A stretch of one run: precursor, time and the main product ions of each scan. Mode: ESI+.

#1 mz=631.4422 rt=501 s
strong (>30%): 631.440
medium (5-30%): 628.444 629.452
weak (<5%): 305.167 321.240 375.197 615.450 628.339 628.913

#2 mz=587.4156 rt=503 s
strong (>30%): 587.416
medium (5-30%): 177.127 317.173 411.363 558.023 584.420 585.375 585.435
weak (<5%): 163.073 261.149

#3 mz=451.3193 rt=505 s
strong (>30%): 451.320
medium (5-30%): 283.262 407.330 449.300
weak (<5%): 149.131 177.165 223.063 433.306 437.341 449.342

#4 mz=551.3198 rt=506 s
strong (>30%): 551.320
medium (5-30%): 449.253 451.266 477.247 495.256 519.309
weak (<5%): 421.185 450.257 452.268 478.252

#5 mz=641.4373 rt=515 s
strong (>30%): 641.440
medium (5-30%): 305.157 639.424
weak (<5%): 167.106 175.035 227.124 545.339 638.406 638.462 639.319

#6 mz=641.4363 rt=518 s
strong (>30%): 641.436
medium (5-30%): 639.442
weak (<5%): 305.155 306.165 638.421

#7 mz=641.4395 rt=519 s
strong (>30%): 641.437
medium (5-30%): 305.156
weak (<5%): 638.459 639.319 639.444 639.506 639.931

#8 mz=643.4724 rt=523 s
strong (>30%): 640.430 640.934 641.450 643.473
medium (5-30%): 277.106 305.157 317.168 641.330 641.933
weak (<5%): 641.641

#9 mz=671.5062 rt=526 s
strong (>30%): 671.508
medium (5-30%): 668.480 669.466
weak (<5%): 669.410

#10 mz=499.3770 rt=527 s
strong (>30%): 499.377
medium (5-30%): 497.333 497.368
weak (<5%): 82.946

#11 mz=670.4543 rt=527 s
strong (>30%): 670.457
medium (5-30%): 667.506
weak (<5%): 667.416 668.455 668.517

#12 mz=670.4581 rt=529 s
strong (>30%): 670.457
weak (<5%): 117.092 667.073 667.474 667.504 668.449 668.522

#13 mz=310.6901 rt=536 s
strong (>30%): 116.971 135.079
medium (5-30%): 95.085 98.962 126.969 136.084 139.987 202.868 273.226 287.246

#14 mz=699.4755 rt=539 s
strong (>30%): 699.481
medium (5-30%): 697.477 697.521
weak (<5%): 311.299 380.244 696.457 696.544

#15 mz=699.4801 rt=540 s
strong (>30%): 699.478
weak (<5%): 117.091 337.108 401.231 409.265 447.295 696.479 697.444 697.514 697.649

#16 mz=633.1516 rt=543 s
strong (>30%): 633.151
weak (<5%): 223.066 224.063 300.063 301.063 355.070 357.070 373.099 630.456 631.430

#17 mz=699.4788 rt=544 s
strong (>30%): 699.479
weak (<5%): 157.104 331.217 401.232 409.270 447.290 467.310 510.386 679.473 697.510

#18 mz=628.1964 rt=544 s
strong (>30%): 223.064 285.009 355.069 356.072 371.100
medium (5-30%): 207.034 225.044 266.997 299.061 357.070

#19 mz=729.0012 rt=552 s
strong (>30%): 728.999
weak (<5%): 337.107 401.235 725.477 725.831 725.966 726.177 726.497 727.458

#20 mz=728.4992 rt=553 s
strong (>30%): 728.499
weak (<5%): 725.150 725.527 725.826 725.973 726.166 726.494 726.543

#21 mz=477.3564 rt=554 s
strong (>30%): 477.357
medium (5-30%): 184.890

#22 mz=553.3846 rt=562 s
strong (>30%): 550.626 551.632 553.384
medium (5-30%): 298.349 551.578

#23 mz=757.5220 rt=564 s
strong (>30%): 757.520
weak (<5%): 365.129

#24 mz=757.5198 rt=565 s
strong (>30%): 757.521
weak (<5%): 457.312 755.530 755.570 755.970

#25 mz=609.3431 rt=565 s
strong (>30%): 609.340
medium (5-30%): 607.324
weak (<5%): 184.888 607.442

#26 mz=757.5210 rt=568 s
strong (>30%): 757.520
weak (<5%): 415.281 755.567

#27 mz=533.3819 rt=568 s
strong (>30%): 533.384
medium (5-30%): 336.807 363.796 381.799 408.787 531.389
weak (<5%): 316.802 318.795 451.786

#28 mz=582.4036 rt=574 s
strong (>30%): 582.407
medium (5-30%): 217.124
weak (<5%): 558.025 579.415 580.448

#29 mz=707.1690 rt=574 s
strong (>30%): 707.171
weak (<5%): 223.064 299.061 301.058 355.071 356.075 357.068 358.070 361.028 431.090

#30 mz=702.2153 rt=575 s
strong (>30%): 223.065 281.053 299.060 355.071 356.070 357.067 359.029 371.100
medium (5-30%): 285.010 341.020

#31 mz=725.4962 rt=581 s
strong (>30%): 725.496
weak (<5%): 80.947 184.890 284.814

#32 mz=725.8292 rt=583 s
strong (>30%): 725.495 725.831 726.163
weak (<5%): 724.505 725.306 726.017

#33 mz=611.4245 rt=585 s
strong (>30%): 609.342 611.425
medium (5-30%): 355.074
weak (<5%): 608.329

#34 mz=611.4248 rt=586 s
strong (>30%): 609.343 611.426
weak (<5%): 219.172 283.167 355.067 608.328

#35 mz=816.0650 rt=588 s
strong (>30%): 816.065
weak (<5%): 337.102 652.560 814.533

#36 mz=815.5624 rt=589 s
strong (>30%): 815.561
weak (<5%): 337.103 634.575

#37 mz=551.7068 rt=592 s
strong (>30%): 551.704
medium (5-30%): 184.889 365.145 548.620

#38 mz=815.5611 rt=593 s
strong (>30%): 815.562
medium (5-30%): 814.556 815.055
weak (<5%): 815.432 815.709

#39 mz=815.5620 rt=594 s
strong (>30%): 815.562
weak (<5%): 157.101 621.411 813.550

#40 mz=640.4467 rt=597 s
strong (>30%): 640.447
weak (<5%): 382.167 637.507 638.438 638.503

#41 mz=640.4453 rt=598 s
strong (>30%): 640.447
weak (<5%): 637.500 638.378

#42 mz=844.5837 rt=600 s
strong (>30%): 844.586
medium (5-30%): 841.583 841.917 842.249 842.600
weak (<5%): 337.109 842.924

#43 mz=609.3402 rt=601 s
strong (>30%): 607.323 609.340

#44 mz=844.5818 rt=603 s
strong (>30%): 844.583
weak (<5%): 117.090 337.101 841.582 841.922 842.252 842.589 842.905

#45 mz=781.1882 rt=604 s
strong (>30%): 781.190
medium (5-30%): 223.064 355.071 356.072 357.070
weak (<5%): 299.066 300.062 359.031 361.031 431.090

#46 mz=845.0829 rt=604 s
strong (>30%): 845.084
medium (5-30%): 843.575
weak (<5%): 117.090 563.383 841.579 841.916 842.248 842.581

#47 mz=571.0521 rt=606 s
strong (>30%): 571.051
medium (5-30%): 115.962

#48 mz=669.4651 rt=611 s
strong (>30%): 669.463
medium (5-30%): 666.551
weak (<5%): 667.445 667.551

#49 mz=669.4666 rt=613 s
strong (>30%): 669.465
medium (5-30%): 190.900 337.106
weak (<5%): 227.044 311.293

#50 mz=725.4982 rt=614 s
strong (>30%): 723.581 725.498
medium (5-30%): 115.076 190.904 685.434 686.438

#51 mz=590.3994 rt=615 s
strong (>30%): 590.396
medium (5-30%): 115.964 117.960 232.117 305.172 365.138

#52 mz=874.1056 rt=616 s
strong (>30%): 874.107
medium (5-30%): 872.597

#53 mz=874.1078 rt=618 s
strong (>30%): 874.107
medium (5-30%): 872.597
weak (<5%): 190.901 244.165 871.593

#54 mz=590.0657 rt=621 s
strong (>30%): 590.066
weak (<5%): 174.069 177.128 232.111

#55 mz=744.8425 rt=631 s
strong (>30%): 744.844
medium (5-30%): 190.902
weak (<5%): 232.113 281.051

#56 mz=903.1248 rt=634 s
strong (>30%): 903.126
weak (<5%): 389.259 447.298 901.607

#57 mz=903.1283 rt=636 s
strong (>30%): 903.126
weak (<5%): 505.344 901.595

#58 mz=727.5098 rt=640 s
strong (>30%): 727.505
medium (5-30%): 108.084 115.075 117.091 157.104 157.119 175.131 233.175 447.291 725.590

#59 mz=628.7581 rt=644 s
strong (>30%): 628.760
medium (5-30%): 223.065 355.072
weak (<5%): 135.969 232.116 247.046 251.060 481.224 625.308 626.028

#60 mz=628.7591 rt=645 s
strong (>30%): 628.760
medium (5-30%): 285.010 355.073
weak (<5%): 115.963 117.958 225.045 250.860 281.052 299.065 447.290

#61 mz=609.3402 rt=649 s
strong (>30%): 609.341
medium (5-30%): 108.086 137.107 175.133 607.325
weak (<5%): 99.078 115.075 117.962 119.955 157.121

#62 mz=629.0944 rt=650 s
strong (>30%): 629.093
weak (<5%): 117.959 193.020 203.089 355.068 371.100 423.185 429.279 447.289 621.423

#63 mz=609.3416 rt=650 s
strong (>30%): 607.325 609.341
medium (5-30%): 99.080 117.089 117.960 175.132 389.254
weak (<5%): 233.173

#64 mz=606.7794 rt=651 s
strong (>30%): 117.091 117.959 175.130
medium (5-30%): 603.402

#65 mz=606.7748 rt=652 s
strong (>30%): 87.045 115.965 117.957

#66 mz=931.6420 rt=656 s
strong (>30%): 931.647
medium (5-30%): 115.963

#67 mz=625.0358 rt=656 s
strong (>30%): 622.030
medium (5-30%): 540.006 623.032
weak (<5%): 393.971 475.994 477.990 558.017

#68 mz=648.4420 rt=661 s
strong (>30%): 648.442
medium (5-30%): 337.104
weak (<5%): 115.965 117.956 307.103 338.114 409.267 409.772

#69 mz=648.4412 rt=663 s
strong (>30%): 648.441
weak (<5%): 115.964 117.960 249.054 291.155 337.104 447.297 467.311 481.232 621.411

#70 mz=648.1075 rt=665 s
strong (>30%): 648.108
medium (5-30%): 337.103
weak (<5%): 115.963 117.959 177.127 389.249 409.270 438.292 505.337 621.431

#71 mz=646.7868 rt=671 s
strong (>30%): 115.965 117.091 337.105 389.255 447.293 467.317 496.334 505.338 643.114

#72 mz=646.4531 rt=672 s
strong (>30%): 117.958 337.103 505.329 621.422

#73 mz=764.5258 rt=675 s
strong (>30%): 764.528
weak (<5%): 117.087 117.958 233.178 351.217 438.282 467.305 761.517

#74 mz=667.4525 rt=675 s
strong (>30%): 667.453
medium (5-30%): 115.963
weak (<5%): 117.960 609.351 648.446 664.467 665.469

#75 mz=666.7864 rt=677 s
strong (>30%): 666.779
medium (5-30%): 505.343 663.466 664.467

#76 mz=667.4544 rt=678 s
strong (>30%): 667.454
weak (<5%): 117.959 447.292 505.347 653.346 664.478 665.461 665.528

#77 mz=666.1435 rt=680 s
strong (>30%): 80.947 115.963 117.958 337.108 351.233 438.282 563.380 621.411 663.457 664.471

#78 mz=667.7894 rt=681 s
strong (>30%): 667.788
weak (<5%): 115.962 389.249 447.293

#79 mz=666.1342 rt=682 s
strong (>30%): 115.963 342.223 438.788 447.292 495.824 496.329 505.329 525.852 663.471 664.478

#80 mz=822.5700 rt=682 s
strong (>30%): 822.567
medium (5-30%): 115.963 667.137 764.186 764.525 764.843 765.211

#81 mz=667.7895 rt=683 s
strong (>30%): 667.455 667.789 668.124
weak (<5%): 666.780 667.119 667.361 667.682 667.894 667.948

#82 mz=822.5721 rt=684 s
strong (>30%): 822.569
medium (5-30%): 667.446 764.188 764.523 764.863 765.199

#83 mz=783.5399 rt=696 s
strong (>30%): 783.539
medium (5-30%): 216.923 226.949 265.962 764.189 764.522 764.861 779.537 781.194

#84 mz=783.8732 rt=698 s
strong (>30%): 783.873
medium (5-30%): 129.987 216.922 226.952 764.187 764.528 781.186 782.190

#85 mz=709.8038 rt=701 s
strong (>30%): 686.801 687.137 687.469 687.809
medium (5-30%): 216.920 365.133 688.134 707.164 707.474 708.168

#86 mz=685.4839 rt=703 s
strong (>30%): 129.982 158.964 216.921 218.920 226.954 389.255 409.262 438.295 467.311 683.319

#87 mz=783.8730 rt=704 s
strong (>30%): 783.875
medium (5-30%): 226.954 686.807 687.140 781.190
weak (<5%): 158.966 216.923 764.197 764.535 782.205

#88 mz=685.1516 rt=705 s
strong (>30%): 218.920 226.951 380.247 409.265 409.769 438.285 496.324 505.340 682.564
medium (5-30%): 467.823

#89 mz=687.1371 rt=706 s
strong (>30%): 687.136
weak (<5%): 685.441

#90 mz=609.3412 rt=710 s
strong (>30%): 609.340
medium (5-30%): 607.325
weak (<5%): 90.975 107.967 129.988 158.963 200.956 226.952 606.315 607.234

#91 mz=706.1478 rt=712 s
strong (>30%): 686.800 687.137 687.473 706.150
medium (5-30%): 158.965 200.952 216.923 226.951 365.131 687.813

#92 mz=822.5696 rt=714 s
strong (>30%): 822.568
medium (5-30%): 158.966 216.920 226.952 265.962 686.809

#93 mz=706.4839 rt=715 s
strong (>30%): 706.484
medium (5-30%): 365.140 686.804 687.136
weak (<5%): 90.977 129.988 158.967 226.952 687.465 687.816

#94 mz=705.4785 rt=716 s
strong (>30%): 686.802 687.138 705.478
medium (5-30%): 158.963 216.927 226.950 265.961 365.135 687.461 688.133

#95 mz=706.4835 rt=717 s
strong (>30%): 706.483
medium (5-30%): 226.952 686.796
weak (<5%): 129.987 158.964 206.895 216.922 265.963 365.140 687.141

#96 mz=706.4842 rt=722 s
strong (>30%): 706.483
weak (<5%): 158.962 216.922 226.951 365.122 686.806

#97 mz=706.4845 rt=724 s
strong (>30%): 706.483
weak (<5%): 80.947 90.977 129.988 158.965 216.923 226.951 365.138

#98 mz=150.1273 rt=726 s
strong (>30%): 96.079 98.083 107.070 111.091 122.096 125.107 150.126
medium (5-30%): 64.928

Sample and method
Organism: Homo sapiens
Instrument: maXis
Preparation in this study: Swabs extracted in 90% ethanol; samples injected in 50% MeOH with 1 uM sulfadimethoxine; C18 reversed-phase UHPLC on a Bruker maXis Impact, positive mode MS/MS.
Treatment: before probiotic supplement
Method: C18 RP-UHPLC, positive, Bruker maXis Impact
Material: rectal swab
Clinical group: pregnant
Dataset: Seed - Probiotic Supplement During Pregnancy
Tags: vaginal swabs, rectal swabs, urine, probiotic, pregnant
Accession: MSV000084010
